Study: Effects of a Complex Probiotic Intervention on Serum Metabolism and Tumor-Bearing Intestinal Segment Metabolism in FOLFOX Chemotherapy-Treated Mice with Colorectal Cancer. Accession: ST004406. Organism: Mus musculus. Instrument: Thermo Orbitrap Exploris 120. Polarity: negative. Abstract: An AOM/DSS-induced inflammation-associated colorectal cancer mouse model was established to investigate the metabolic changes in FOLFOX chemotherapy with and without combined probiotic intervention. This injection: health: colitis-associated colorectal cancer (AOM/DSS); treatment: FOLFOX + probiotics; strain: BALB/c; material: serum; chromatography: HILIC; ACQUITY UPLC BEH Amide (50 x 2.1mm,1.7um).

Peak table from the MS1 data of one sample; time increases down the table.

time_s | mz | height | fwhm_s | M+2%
5 | 435.844 | 2.4e4 | 6 | -
12 | 248.972 | 2.4e5 | 3 | -
12 | 76.970 | 8.3e5 | 4 | -
13 | 89.024 | 1.2e6 | 4 | -
13 | 244.907 | 8.1e5 | 2 | -
14 | 201.022 | 2.0e6 | 3 | -
14 | 495.312 | 1.9e6 | 3 | -
15 | 81.952 | 1.3e6 | 3 | -
16 | 215.996 | 1.5e6 | 3 | -
16 | 257.138 | 1.9e6 | 5 | -
17 | 499.308 | 2.0e6 | 3 | -
17 | 294.004 | 1.7e6 | 3 | -
17 | 497.292 | 1.7e6 | 3 | -
19 | 742.535 | 1.8e6 | 2 | -
21 | 73.029 | 1.3e6 | 17 | -
22 | 625.445 | 2.0e6 | 5 | -
22 | 1136.821 | 2.0e6 | 5 | -
22 | 981.796 | 1.9e6 | 4 | -
22 | 423.219 | 1.8e6 | 3 | -
22 | 533.274 | 1.8e6 | 5 | -
22 | 427.268 | 1.5e6 | 5 | -
22 | 1108.792 | 1.9e6 | 3 | -
22 | 70.312 | 1.6e6 | 5 | -
22 | 625.372 | 1.6e6 | 4 | -
23 | 451.088 | 2.0e6 | 9 | -
23 | 233.011 | 1.9e6 | 4 | -
23 | 116.928 | 1.6e6 | 13 | -
23 | 215.001 | 1.1e6 | 9 | -
23 | 590.521 | 1.0e6 | 3 | -
24 | 87.008 | 1.5e6 | 6 | -
24 | 645.426 | 9.4e5 | 3 | -
24 | 485.274 | 1.5e6 | 7 | -
24 | 531.440 | 1.4e6 | 6 | -
24 | 431.314 | 8.3e5 | 5 | -
25 | 177.040 | 1.1e6 | 3 | -
26 | 501.392 | 1.5e6 | 4 | -
26 | 445.188 | 1.4e6 | 9 | -
26 | 268.030 | 1.4e6 | 3 | -
26 | 477.393 | 7.8e5 | 3 | -
26 | 219.174 | 5.3e5 | 7 | -
26 | 910.614 | 2.0e6 | 3 | -
26 | 85.065 | 1.8e6 | 2 | -
26 | 131.062 | 1.8e6 | 2 | -
26 | 185.117 | 1.8e6 | 3 | -
26 | 101.060 | 1.8e6 | 2 | -
26 | 346.168 | 1.6e6 | 3 | -
26 | 247.082 | 1.5e6 | 3 | -
26 | 265.180 | 1.3e6 | 4 | -
26 | 337.236 | 1.0e6 | 5 | -
26 | 253.179 | 7.6e5 | 4 | -
26 | 255.195 | 5.4e5 | 5 | -
27 | 187.133 | 1.5e6 | 2 | -
27 | 211.058 | 1.0e6 | 3 | -
27 | 763.555 | 9.0e5 | 7 | -
27 | 555.440 | 8.3e5 | 4 | -
27 | 998.739 | 7.8e5 | 2 | -
27 | 311.221 | 6.1e5 | 3 | -
27 | 445.330 | 5.1e5 | 3 | -
28 | 164.034 | 1.9e6 | 3 | -
28 | 229.057 | 1.9e6 | 3 | -
28 | 780.478 | 1.1e6 | 2 | -
28 | 787.594 | 8.9e5 | 6 | -
28 | 871.685 | 8.4e5 | 6 | -
28 | 787.495 | 7.6e5 | 3 | -
28 | 865.637 | 6.7e5 | 5 | -
28 | 863.626 | 5.7e5 | 5 | -
28 | 779.480 | 4.9e5 | 4 | -
28 | 447.346 | 4.8e5 | 6 | -
28 | 84.620 | 3.9e5 | 5 | -
28 | 1040.820 | 2.8e5 | 5 | -
28 | 737.532 | 2.7e5 | 3 | -
28 | 251.128 | 1.6e6 | 3 | -
28 | 789.609 | 1.5e6 | 7 | -
28 | 180.841 | 1.3e6 | 3 | -
28 | 178.843 | 1.2e6 | 3 | -
28 | 267.945 | 1.1e6 | 3 | -
28 | 579.388 | 8.7e5 | 5 | -
28 | 577.372 | 7.5e5 | 3 | -
28 | 269.943 | 7.1e5 | 3 | -
28 | 263.164 | 6.3e5 | 3 | -
28 | 904.611 | 5.9e5 | 3 | -
28 | 242.048 | 5.3e5 | 3 | -
28 | 822.565 | 5.2e5 | 7 | -
28 | 741.514 | 4.6e5 | 4 | -
28 | 451.377 | 2.6e5 | 5 | -
29 | 890.506 | 2.0e6 | 4 | -
29 | 836.477 | 1.8e6 | 4 | -
29 | 912.508 | 1.7e6 | 6 | 87
29 | 840.491 | 1.3e6 | 4 | -
29 | 413.180 | 1.1e6 | 4 | -
29 | 862.476 | 1.1e6 | 4 | -
29 | 860.477 | 8.9e5 | 4 | -
29 | 987.639 | 8.4e5 | 3 | -
29 | 142.917 | 7.4e5 | 4 | -
29 | 959.607 | 7.3e5 | 3 | -
29 | 801.548 | 6.6e5 | 2 | -
29 | 1007.605 | 6.5e5 | 5 | -
29 | 141.091 | 6.0e5 | 4 | -
29 | 961.623 | 5.9e5 | 3 | -
29 | 1011.640 | 5.8e5 | 3 | -
